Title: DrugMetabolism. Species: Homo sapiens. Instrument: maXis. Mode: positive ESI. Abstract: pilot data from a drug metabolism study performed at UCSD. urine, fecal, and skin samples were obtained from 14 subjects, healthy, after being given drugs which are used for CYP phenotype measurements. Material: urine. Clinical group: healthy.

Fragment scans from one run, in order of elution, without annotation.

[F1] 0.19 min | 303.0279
[183.962, 13%]
[200.970, 14%]
[201.971, 14%]
[218.981, 37%]
[219.985, 18%]
[233.010, 12%]
[250.933, 32%]
[261.004, 100%]
[262.006, 38%]
[263.007, 49%]

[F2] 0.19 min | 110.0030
[82.008, 100%]
[83.012, 11%]
[86.987, 70%]
[87.988, 11%]
[96.983, 19%]
[100.019, 70%]
[101.022, 21%]
[104.998, 84%]
[105.999, 11%]
[110.004, 59%]

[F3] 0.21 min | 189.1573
[76.068, 18%]
[84.072, 5%]
[100.068, 2%]
[117.097, 2%]
[122.920, 2%]
[130.082, 20%]
[165.032, 2%]
[167.965, 2%]
[171.146, 7%]
[189.157, 100%]

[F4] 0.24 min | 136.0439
[76.032, 4%]
[76.069, 5%]
[136.044, 100%]

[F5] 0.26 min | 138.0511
[94.057, 2%]
[138.050, 100%]

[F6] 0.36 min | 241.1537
[103.039, 1%]
[136.071, 1%]
[160.016, 1%]
[165.061, 1%]
[181.012, 1%]
[182.080, 2%]
[196.048, 1%]
[196.081, 5%]
[223.119, 1%]
[241.153, 100%]

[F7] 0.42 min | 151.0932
[75.037, 100%]
[91.035, 20%]
[115.075, 42%]
[123.041, 32%]
[133.043, 15%]
[133.082, 44%]
[136.035, 94%]

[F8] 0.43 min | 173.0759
[105.071, 6%]
[109.020, 3%]
[143.076, 5%]
[143.097, 4%]
[144.096, 5%]
[146.970, 4%]
[150.013, 4%]
[154.126, 4%]
[157.092, 4%]
[173.076, 100%]

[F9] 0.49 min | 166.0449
[89.054, 13%]
[124.045, 53%]
[143.992, 18%]
[148.036, 67%]
[149.056, 17%]
[149.074, 25%]
[166.045, 100%]

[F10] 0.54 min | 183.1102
[100.069, 35%]
[123.090, 11%]
[124.070, 79%]
[141.096, 21%]
[142.106, 15%]
[148.035, 16%]
[155.055, 27%]
[159.965, 19%]
[165.039, 11%]
[183.110, 100%]

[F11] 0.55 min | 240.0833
[85.078, 45%]
[89.051, 43%]
[144.042, 39%]
[148.038, 29%]
[194.079, 100%]
[195.961, 33%]
[209.028, 36%]
[222.066, 67%]
[230.858, 33%]
[240.087, 88%]

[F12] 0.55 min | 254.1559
[130.025, 6%]
[148.107, 8%]
[194.124, 7%]
[195.108, 36%]
[196.118, 12%]
[201.022, 5%]
[201.071, 5%]
[235.176, 5%]
[237.117, 7%]
[254.158, 100%]
